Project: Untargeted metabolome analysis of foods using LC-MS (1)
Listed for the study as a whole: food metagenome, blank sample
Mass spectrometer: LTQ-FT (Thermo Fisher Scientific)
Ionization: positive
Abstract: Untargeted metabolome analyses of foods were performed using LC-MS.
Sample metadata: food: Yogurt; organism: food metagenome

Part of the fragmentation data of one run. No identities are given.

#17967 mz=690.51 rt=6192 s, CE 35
672.622:100 253.302:62 279.248:27 641.600:27 618.033:22 671.512:22 505.127:20 644.346:19 416.467:18 603.386:17

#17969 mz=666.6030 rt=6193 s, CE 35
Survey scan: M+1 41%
495.562:100 439.434:43 457.066:29 513.301:28 512.541:16 485.135:14 649.541:12 618.882:5 455.296:4 569.302:3

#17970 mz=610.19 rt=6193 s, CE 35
355.114:100 281.180:11 591.515:9 592.924:8 543.598:6 525.187:5 573.653:5 405.413:5 267.050:4 221.150:4

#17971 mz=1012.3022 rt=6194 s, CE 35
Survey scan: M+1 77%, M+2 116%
959.672:100 599.445:76 551.351:59 997.748:58 481.540:57 375.910:54 747.983:45 676.419:39 745.651:15 967.862:15

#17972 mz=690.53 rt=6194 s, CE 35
672.314:100 579.127:51 619.987:49 552.977:49 624.604:48 625.529:41 367.416:36 673.554:32 565.512:32 618.458:31

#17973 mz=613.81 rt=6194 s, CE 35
596.475:100 595.618:85 356.312:81 357.381:71 358.171:53 375.249:42 479.116:38 543.456:35 582.138:35 564.383:31

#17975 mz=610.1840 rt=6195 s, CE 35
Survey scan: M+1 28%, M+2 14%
355.016:100 267.210:18 591.634:18 221.281:8 542.450:7 578.358:6 281.172:5 593.665:5 284.866:5 367.165:4

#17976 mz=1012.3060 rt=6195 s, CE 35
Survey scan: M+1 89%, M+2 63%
995.761:100 446.032:62 967.803:56 964.082:45 431.150:44 881.677:44 514.494:41 772.274:41 383.134:41 999.167:40

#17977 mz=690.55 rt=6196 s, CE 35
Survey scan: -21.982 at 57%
477.572:100 587.825:74 604.061:57 337.364:55 624.839:46 672.466:46 437.309:46 654.031:39 470.515:39 571.519:38

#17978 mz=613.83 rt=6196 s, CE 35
596.328:100 357.248:67 595.177:60 479.134:51 564.417:51 358.155:37 282.200:32 300.191:22 355.205:22 567.585:20

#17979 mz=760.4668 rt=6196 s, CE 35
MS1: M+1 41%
743.330:100 639.342:11 655.293:11 676.180:9 417.094:7 711.429:7 701.403:7 504.514:6 741.824:5 477.427:5

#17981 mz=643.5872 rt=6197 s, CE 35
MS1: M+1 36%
626.380:100 594.594:32 508.442:28 607.366:25 625.477:21 612.162:20 339.328:19 385.357:16 549.539:14 222.163:13

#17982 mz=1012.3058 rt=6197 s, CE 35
529.661:100 358.202:71 431.044:57 931.861:45 899.213:43 429.057:41 791.749:37 996.867:34 953.774:30 972.564:28

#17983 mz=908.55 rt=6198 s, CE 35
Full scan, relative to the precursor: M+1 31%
891.314:100 787.276:42 873.352:10 267.151:8 441.365:8 373.297:8 476.895:7 840.812:7 353.161:7 654.180:7

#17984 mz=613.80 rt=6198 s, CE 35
596.351:100 564.383:93 358.202:54 595.645:50 357.134:50 582.513:34 479.400:33 568.324:29 508.460:28 429.705:25

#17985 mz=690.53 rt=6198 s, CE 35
672.875:100 671.988:91 540.354:60 641.506:59 657.700:45 359.931:43 499.440:42 640.413:35 634.082:35 558.452:32

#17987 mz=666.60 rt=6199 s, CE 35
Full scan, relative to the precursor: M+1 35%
635.440:100 648.441:84 617.391:84 520.458:47 562.050:25 218.987:24 317.162:23 538.194:22 599.619:21 471.551:19

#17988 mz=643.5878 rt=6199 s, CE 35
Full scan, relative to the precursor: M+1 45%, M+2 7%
626.348:100 612.398:32 576.434:28 335.339:16 607.734:14 487.288:11 492.027:11 594.405:10 529.295:10 444.863:8

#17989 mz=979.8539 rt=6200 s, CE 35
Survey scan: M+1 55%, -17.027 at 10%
723.661:100 807.776:27 938.992:8 599.294:8 477.441:7 578.392:6 929.605:5 943.939:5 861.833:4 859.519:4

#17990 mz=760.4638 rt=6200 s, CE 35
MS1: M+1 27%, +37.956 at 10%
743.577:100 742.821:91 546.616:21 690.562:18 588.549:13 254.960:10 329.177:9 597.056:9 715.624:9 675.771:9

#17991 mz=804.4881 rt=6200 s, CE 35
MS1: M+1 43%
787.571:100 786.843:28 683.275:18 785.491:12 527.383:11 611.446:10 654.038:7 716.953:7 715.940:6 325.373:5

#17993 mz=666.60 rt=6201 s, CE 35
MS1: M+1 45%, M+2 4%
617.520:100 635.384:83 603.387:46 649.767:36 618.612:33 630.451:31 648.380:28 377.394:26 389.327:26 599.320:23

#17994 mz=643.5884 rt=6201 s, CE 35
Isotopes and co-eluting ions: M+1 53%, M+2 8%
612.009:100 626.524:95 594.396:62 576.695:39 385.761:38 572.839:34 558.765:27 393.465:25 257.271:21 200.887:19

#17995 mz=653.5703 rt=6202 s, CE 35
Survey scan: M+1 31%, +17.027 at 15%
635.523:100 383.391:50 622.173:23 609.391:21 615.680:17 549.269:16 621.525:14 187.037:14 317.163:14 467.457:14

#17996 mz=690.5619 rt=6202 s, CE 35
672.522:100 363.031:66 641.233:58 616.657:42 655.352:40 587.640:36 641.955:35 657.460:33 535.512:28 608.390:27

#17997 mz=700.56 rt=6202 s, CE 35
683.254:100 287.104:22 433.067:18 411.385:16 651.190:15 455.222:11 511.418:11 491.328:11 235.294:10 668.896:10

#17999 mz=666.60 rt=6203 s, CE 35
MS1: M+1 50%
617.472:100 648.663:86 574.281:38 603.326:34 635.349:33 599.520:31 464.320:29 601.111:25 255.068:25 581.356:23

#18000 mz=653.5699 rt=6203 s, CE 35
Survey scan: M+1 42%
635.422:100 383.400:90 401.379:41 327.348:30 406.744:27 471.400:26 241.042:24 604.288:21 439.515:21 313.153:20

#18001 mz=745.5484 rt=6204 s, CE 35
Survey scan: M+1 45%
489.450:100 313.942:58 572.937:56 477.118:51 711.354:39 545.436:35 579.921:30 714.016:26 392.196:21 699.480:17

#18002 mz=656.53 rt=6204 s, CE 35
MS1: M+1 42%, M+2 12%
639.200:100 625.379:15 446.932:14 607.296:13 388.847:13 595.413:12 242.764:11 561.298:10 507.263:9 637.476:7

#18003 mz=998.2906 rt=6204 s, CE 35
979.619:100 980.493:34 600.399:19 962.112:18 669.886:17 952.146:11 845.710:10 874.526:8 388.212:8 772.908:7

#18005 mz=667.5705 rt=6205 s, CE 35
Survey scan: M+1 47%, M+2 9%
495.533:100 513.114:41 411.378:34 514.227:30 637.385:15 429.087:8 619.353:4 601.539:4 429.982:4 650.581:4

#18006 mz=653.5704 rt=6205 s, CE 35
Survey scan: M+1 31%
635.502:100 383.211:46 622.449:42 401.315:28 604.214:23 241.025:21 603.247:21 583.513:19 299.061:18 621.632:18

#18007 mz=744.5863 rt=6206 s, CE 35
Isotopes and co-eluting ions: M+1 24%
727.860:100 489.499:57 573.648:18 629.397:18 727.010:17 477.677:13 643.824:13 402.252:12 699.816:12 418.935:9

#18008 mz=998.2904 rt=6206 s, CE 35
979.983:100 805.338:28 930.563:28 981.311:23 397.426:19 876.783:18 875.371:17 832.588:15 816.545:14 567.255:13

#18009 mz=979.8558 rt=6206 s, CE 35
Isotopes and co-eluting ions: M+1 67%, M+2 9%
724.915:100 723.824:65 936.238:14 695.868:14 795.242:13 329.228:10 549.188:10 808.669:10 905.104:10 276.323:6

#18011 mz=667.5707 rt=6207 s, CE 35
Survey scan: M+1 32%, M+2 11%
495.596:100 513.245:26 429.055:7 512.447:4 535.459:2 649.667:2

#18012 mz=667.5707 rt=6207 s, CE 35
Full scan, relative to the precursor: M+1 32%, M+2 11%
495.488:100 496.577:98 513.109:43 411.470:37 514.146:34 637.349:24 412.469:15 429.081:14 619.676:8 555.492:5

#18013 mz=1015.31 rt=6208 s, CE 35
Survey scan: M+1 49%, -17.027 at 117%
400.312:100 913.227:63 868.844:60 761.647:53 686.171:50 570.279:49 432.008:47 357.145:47 698.410:34 955.005:29

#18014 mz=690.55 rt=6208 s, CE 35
672.487:100 630.440:94 645.797:54 492.839:49 545.527:48 421.241:41 619.363:40 474.923:38 327.368:37 613.159:34

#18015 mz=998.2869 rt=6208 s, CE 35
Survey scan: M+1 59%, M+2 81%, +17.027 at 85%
762.178:100 980.543:83 876.508:75 952.036:46 737.964:40 851.529:37 836.582:35 401.293:32 460.047:30 937.380:26

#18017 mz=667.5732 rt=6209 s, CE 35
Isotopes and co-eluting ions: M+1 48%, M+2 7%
495.542:100 513.099:59 411.345:32 429.028:8 649.132:3 576.272:3 649.948:2

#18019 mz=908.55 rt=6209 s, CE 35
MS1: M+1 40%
891.482:100 787.299:53 890.801:31 840.397:11 431.159:9 596.131:8 841.734:8 889.669:7 696.809:7 520.943:6

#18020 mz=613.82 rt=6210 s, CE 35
596.183:100 358.179:43 546.458:35 355.301:25 595.137:24 568.719:23 404.360:22 582.429:22 567.856:21 520.152:20

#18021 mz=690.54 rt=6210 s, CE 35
373.190:100 641.022:98 672.737:95 601.735:90 632.091:86 325.027:73 628.801:67 524.203:55 658.057:55 561.186:53

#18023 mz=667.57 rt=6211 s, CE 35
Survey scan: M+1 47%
495.505:100 411.488:39 513.114:38 523.601:8 625.692:7 535.564:7 429.299:7 635.959:7 649.299:5 529.199:4

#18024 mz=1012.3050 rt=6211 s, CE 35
927.142:100 732.208:48 980.642:39 818.672:36 912.462:34 325.045:29 951.630:29 502.914:26 700.421:21 370.968:20

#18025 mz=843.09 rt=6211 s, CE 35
328.198:100 614.089:77 749.179:70 824.605:63 537.769:63 641.688:61 746.254:57 693.173:51 376.092:50 469.038:39

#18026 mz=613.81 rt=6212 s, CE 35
596.339:100 595.478:34 563.936:29 357.145:26 358.261:20 441.214:20 413.253:19 581.924:19 507.353:15 546.619:14

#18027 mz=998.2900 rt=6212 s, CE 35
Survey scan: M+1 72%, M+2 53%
981.146:100 982.113:19 583.290:17 966.831:14 915.772:14 701.156:13 743.692:13 430.355:10 949.564:10 282.063:9

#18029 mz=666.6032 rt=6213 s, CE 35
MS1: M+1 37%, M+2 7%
495.565:100 411.450:35 523.671:22 512.742:14 513.457:13 650.372:10 649.263:10 383.339:8 617.585:5 429.045:5

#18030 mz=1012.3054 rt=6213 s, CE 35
503.000:100 356.286:87 977.133:52 935.440:45 341.269:43 794.821:37 504.162:36 372.079:36 891.672:34 898.849:33

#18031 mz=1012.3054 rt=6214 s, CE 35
355.346:100 507.489:80 341.297:76 953.641:74 994.263:55 791.848:43 370.893:40 665.563:37 962.706:34 875.600:33

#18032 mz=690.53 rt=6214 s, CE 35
672.901:100 641.275:79 499.728:43 584.849:39 640.309:33 645.696:32 573.613:31 604.554:30 627.240:30 381.188:26

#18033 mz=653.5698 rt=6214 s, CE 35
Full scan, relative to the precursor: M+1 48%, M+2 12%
636.617:100 587.018:45 215.071:43 383.656:40 623.190:37 637.436:29 355.376:28 605.249:25 547.065:20 313.146:18

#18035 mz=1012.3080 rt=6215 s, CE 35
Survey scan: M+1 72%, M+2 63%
962.813:100 980.022:65 717.874:64 355.070:55 793.693:54 789.122:52 929.873:52 787.207:50 429.225:48 792.187:43

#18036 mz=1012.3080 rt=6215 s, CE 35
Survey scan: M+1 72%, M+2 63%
953.617:100 429.926:70 995.228:56 912.652:51 925.461:47 429.127:45 945.920:45 966.577:39 693.766:36 964.013:30

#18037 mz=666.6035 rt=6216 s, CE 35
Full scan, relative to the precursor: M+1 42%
523.637:100 495.564:77 411.482:55 649.618:51 513.184:37 618.522:33 602.583:28 608.302:25 589.810:24 600.320:24

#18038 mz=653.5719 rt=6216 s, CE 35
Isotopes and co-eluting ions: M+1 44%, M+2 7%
605.310:100 636.810:90 587.525:58 383.381:42 637.526:39 573.474:29 401.356:28 373.029:23 384.212:22 431.261:19

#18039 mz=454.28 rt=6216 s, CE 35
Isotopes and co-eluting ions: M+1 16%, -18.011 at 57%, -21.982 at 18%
436.254:100 423.334:82 404.772:68 437.183:51 422.140:47 353.284:40 151.008:32 401.778:23 252.959:23 435.193:23

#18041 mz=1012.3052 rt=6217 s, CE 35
994.660:100 508.787:90 963.491:81 883.832:72 941.586:65 996.195:63 940.480:63 555.256:53 953.067:51 977.005:46

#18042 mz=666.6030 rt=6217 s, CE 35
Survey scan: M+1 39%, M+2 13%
523.615:100 495.443:53 541.555:38 383.436:35 540.901:25 618.379:20 649.409:19 392.273:14 607.331:14 371.439:12

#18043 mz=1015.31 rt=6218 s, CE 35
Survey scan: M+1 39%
484.215:100 767.001:92 997.471:91 409.127:85 489.286:78 785.627:73 952.585:57 957.090:50 938.880:49 935.730:39

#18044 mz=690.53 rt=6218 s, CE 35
672.385:100 271.046:32 623.304:32 325.249:32 541.273:29 673.185:25 631.449:23 663.619:22 353.117:22 654.018:21

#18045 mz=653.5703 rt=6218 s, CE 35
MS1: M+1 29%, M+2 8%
636.561:100 383.164:99 401.227:91 573.042:84 384.059:80 637.324:73 385.251:59 623.316:55 606.647:54 605.085:32

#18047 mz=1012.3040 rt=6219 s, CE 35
995.630:100 863.090:87 911.929:75 934.804:71 964.200:63 946.783:61 325.052:44 639.437:40 867.760:39 445.997:38

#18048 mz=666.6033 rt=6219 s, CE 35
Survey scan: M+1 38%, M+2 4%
523.605:100 411.482:22 541.164:18 618.319:15 649.361:14 495.344:10 429.034:7 593.626:7 383.352:7 636.953:6

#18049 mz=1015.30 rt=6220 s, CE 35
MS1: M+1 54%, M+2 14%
504.537:100 911.570:61 916.042:47 817.442:46 998.019:42 337.209:41 358.166:38 737.009:34 758.598:32 607.253:21

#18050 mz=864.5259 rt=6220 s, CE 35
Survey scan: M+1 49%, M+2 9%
847.378:100 743.418:42 785.135:12 742.795:11 814.722:9 832.729:9 631.491:8 815.449:7 846.624:6 477.229:5

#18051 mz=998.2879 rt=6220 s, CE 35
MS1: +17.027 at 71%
877.015:100 980.966:89 982.003:72 473.384:63 855.660:43 702.889:43 882.529:40 744.690:34 725.144:34 955.836:33

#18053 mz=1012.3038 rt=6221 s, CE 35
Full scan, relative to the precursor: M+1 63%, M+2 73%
964.882:100 909.224:97 503.237:85 387.184:74 593.649:68 325.086:60 407.228:57 953.438:54 969.000:51 776.532:49

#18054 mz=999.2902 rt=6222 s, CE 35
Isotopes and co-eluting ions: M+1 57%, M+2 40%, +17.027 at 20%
980.985:100 949.542:99 756.792:74 939.107:67 946.434:58 781.228:55 479.309:55 459.422:51 414.346:49 937.927:46

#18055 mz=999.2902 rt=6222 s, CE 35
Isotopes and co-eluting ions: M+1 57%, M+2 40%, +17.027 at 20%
954.797:100 759.675:98 981.740:95 942.728:76 912.865:65 982.814:57 897.226:43 465.392:41 755.394:38 942.026:35

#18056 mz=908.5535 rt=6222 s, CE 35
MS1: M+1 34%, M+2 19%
891.337:100 787.517:48 743.210:14 441.234:12 329.197:11 707.308:11 740.574:10 773.580:9 373.197:8 627.295:7

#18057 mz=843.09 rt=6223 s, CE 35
783.109:100 786.046:78 592.503:74 824.822:74 752.516:60 603.603:47 453.650:46 793.450:45 629.571:44 487.523:42

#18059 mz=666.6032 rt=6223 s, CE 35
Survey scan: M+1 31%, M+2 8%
635.023:100 617.136:92 383.465:68 649.108:63 624.904:57 603.646:52 557.356:49 265.172:44 594.268:39 649.983:38

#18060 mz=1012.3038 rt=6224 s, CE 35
997.012:100 873.772:97 708.441:84 717.896:74 996.260:70 747.616:62 342.329:58 635.410:58 871.738:56 417.141:49

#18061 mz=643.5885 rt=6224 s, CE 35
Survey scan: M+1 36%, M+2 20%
625.683:100 594.482:98 612.241:88 388.298:61 223.196:46 598.285:36 335.324:34 540.661:28 552.183:26 372.177:25

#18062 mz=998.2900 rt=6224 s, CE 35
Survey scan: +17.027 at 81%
982.384:100 504.028:85 957.365:85 523.241:67 937.573:62 791.559:49 857.040:45 770.435:32 775.865:32 882.385:29

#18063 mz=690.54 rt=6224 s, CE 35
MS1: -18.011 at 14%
673.376:100 641.549:44 672.373:39 640.633:34 605.343:26 623.639:26 653.974:21 570.742:19 671.736:17 569.151:17

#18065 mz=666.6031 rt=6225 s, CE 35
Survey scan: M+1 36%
635.052:100 617.556:83 549.497:35 492.669:30 599.671:30 381.418:25 324.280:25 534.873:21 631.288:20 635.764:20

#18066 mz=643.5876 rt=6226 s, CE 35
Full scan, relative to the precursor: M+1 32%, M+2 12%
626.009:100 507.508:69 612.191:56 555.357:44 369.160:35 624.873:30 301.093:26 454.111:26 433.151:25 374.412:24

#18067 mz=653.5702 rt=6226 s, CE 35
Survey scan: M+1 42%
635.583:100 383.310:82 389.302:56 622.238:55 401.148:51 621.179:30 603.281:27 369.318:21 634.878:19 303.361:17

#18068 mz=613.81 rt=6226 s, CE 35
595.759:100 596.396:67 564.413:46 582.214:32 563.450:20 567.835:17 403.263:15 265.087:14 546.286:14 357.137:14

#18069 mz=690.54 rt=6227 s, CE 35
641.439:100 672.092:96 623.232:66 569.549:44 604.777:38 632.726:34 279.024:31 646.847:31 587.088:30 444.458:28

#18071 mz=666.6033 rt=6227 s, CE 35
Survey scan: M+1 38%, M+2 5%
617.406:100 606.395:43 599.405:43 267.181:37 647.818:35 649.523:31 648.770:30 568.063:29 494.229:25 542.563:24

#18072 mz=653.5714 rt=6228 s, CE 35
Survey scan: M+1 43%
635.320:100 635.996:76 603.849:56 589.633:51 383.244:47 401.178:38 312.792:38 625.581:37 586.594:31 568.227:30

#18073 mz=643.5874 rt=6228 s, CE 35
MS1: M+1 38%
625.753:100 612.489:99 626.529:67 607.299:46 611.829:33 434.435:28 576.396:25 508.272:23 594.724:22 571.323:21

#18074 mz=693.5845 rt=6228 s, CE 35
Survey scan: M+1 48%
521.671:100 467.561:37 465.508:33 539.513:23 538.874:19 675.773:10 521.041:7 574.285:7 643.814:7 662.384:6

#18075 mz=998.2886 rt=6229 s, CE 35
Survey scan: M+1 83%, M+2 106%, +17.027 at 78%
980.154:100 962.126:87 772.618:48 742.220:41 966.338:36 507.226:35 698.196:34 866.259:34 793.585:30 930.751:29

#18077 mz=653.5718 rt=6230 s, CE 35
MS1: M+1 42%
635.639:100 383.373:65 371.050:29 389.441:23 583.211:20 593.217:19 323.308:17 599.478:16 355.381:15 313.279:14

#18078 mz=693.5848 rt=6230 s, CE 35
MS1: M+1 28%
521.604:100 539.408:65 538.664:21 573.768:17 428.740:14 325.281:11 273.062:11 485.406:10 663.287:10 608.454:8

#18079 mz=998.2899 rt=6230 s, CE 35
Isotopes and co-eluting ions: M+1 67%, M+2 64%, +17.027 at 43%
980.359:100 775.874:66 372.427:60 611.224:46 876.579:45 923.352:32 766.246:28 576.673:26 806.561:25 872.589:24

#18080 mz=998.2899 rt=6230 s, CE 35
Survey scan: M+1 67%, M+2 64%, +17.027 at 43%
305.838:100 939.757:82 871.893:78 743.597:44 588.087:41 932.572:38 717.785:35 469.187:24 796.251:21 982.549:10

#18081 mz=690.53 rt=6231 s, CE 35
673.444:100 566.305:94 672.455:58 568.827:54 653.880:52 623.138:52 243.040:30 660.446:30 646.652:25 629.624:25

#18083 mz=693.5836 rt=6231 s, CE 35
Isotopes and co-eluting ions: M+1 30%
521.587:100 465.491:30 538.884:14 675.743:9 539.599:9 467.544:9 429.295:9 626.488:8 662.312:8 485.013:8

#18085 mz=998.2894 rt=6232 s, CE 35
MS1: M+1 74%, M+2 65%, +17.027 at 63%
980.202:100 981.151:60 477.174:48 915.111:45 954.181:44 744.895:42 875.736:41 863.415:36 628.031:34 762.607:29

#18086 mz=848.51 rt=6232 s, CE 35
831.216:100 743.364:12 816.502:9 829.193:8 434.152:8 803.887:8 798.545:7 758.467:6 441.126:6 395.353:6

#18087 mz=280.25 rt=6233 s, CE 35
249.060:100 263.272:4 262.248:2

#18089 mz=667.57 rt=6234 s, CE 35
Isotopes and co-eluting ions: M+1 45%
523.584:100 541.108:57 383.428:34 400.970:7 467.296:5 649.635:4 648.828:4 554.415:3 562.190:2

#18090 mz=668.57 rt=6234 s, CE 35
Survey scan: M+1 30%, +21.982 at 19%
524.605:100 523.589:97 541.338:59 383.291:42 542.167:40 637.443:26 601.492:15 384.231:13 400.711:11 650.502:9

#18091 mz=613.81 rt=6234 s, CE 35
596.335:100 595.372:50 479.135:28 584.687:19 375.311:18 470.308:17 566.178:16 597.505:15 567.819:15 431.675:15

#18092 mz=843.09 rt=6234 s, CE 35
793.469:100 824.535:98 789.805:91 471.538:78 771.980:72 694.485:59 775.299:51 528.757:47 423.401:41 811.589:36

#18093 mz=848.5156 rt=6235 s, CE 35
831.402:100 727.290:15 743.540:14 787.258:9 798.655:7 567.250:7 829.901:6 747.643:6 441.264:5 313.307:5

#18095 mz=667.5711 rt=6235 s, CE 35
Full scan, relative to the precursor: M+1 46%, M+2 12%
523.549:100 541.093:40 383.433:21 649.583:3 562.483:3 401.141:2

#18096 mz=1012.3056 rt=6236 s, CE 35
993.889:100 664.478:60 503.055:59 984.666:51 849.630:47 479.414:38 415.419:36 728.884:36 556.061:33 628.441:33

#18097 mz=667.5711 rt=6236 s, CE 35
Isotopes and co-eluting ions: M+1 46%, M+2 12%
523.520:100 524.641:93 541.302:38 542.179:25 383.429:22 384.409:17 637.392:13 563.830:5 400.931:5 601.200:5

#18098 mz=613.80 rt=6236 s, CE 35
596.451:100 595.529:54 577.942:16 582.154:12 564.434:12 479.136:12 314.191:11 525.173:11 550.267:10 345.211:9

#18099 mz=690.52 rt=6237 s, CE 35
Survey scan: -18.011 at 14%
630.604:100 623.456:63 583.342:62 609.370:54 653.772:44 641.715:42 322.955:41 519.379:37 605.144:36 569.619:29

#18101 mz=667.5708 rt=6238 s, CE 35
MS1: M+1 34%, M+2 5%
523.634:100 541.172:30 383.448:22 540.534:6 401.053:6

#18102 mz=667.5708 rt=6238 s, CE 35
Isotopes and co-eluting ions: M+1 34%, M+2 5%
524.634:100 523.556:71 541.192:33 542.179:33 383.382:19 637.372:8 400.957:5 563.622:2 564.487:2 619.582:2

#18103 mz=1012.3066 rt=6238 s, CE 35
957.468:100 922.011:96 791.457:79 761.260:70 884.831:68 325.076:58 499.224:56 503.027:56 881.598:42 993.985:41

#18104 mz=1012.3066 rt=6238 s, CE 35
493.298:100 967.074:97 429.527:91 372.131:77 637.302:60 935.723:55 995.105:51 503.894:40 915.406:39 621.036:39

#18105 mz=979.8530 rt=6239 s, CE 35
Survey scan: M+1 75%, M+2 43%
695.671:100 866.048:23 835.974:15 930.543:14 855.633:14 772.749:13 806.382:9 659.695:8 493.361:8 723.959:6

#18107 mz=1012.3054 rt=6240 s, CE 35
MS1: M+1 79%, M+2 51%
981.484:100 429.079:66 355.315:51 501.541:50 444.978:47 746.240:43 730.549:35 788.531:34 449.469:33 975.433:33

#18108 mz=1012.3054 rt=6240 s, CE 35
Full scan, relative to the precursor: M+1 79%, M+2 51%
445.918:100 445.192:99 809.880:77 952.784:55 416.092:53 357.056:47 374.182:46 910.107:44 956.552:44 765.803:24

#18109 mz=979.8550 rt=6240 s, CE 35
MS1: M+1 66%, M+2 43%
695.647:100 835.818:10 696.304:4 844.516:2 705.615:2 797.952:2 920.992:2 362.782:2

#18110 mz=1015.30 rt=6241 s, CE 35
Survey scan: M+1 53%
429.179:100 346.346:88 703.950:66
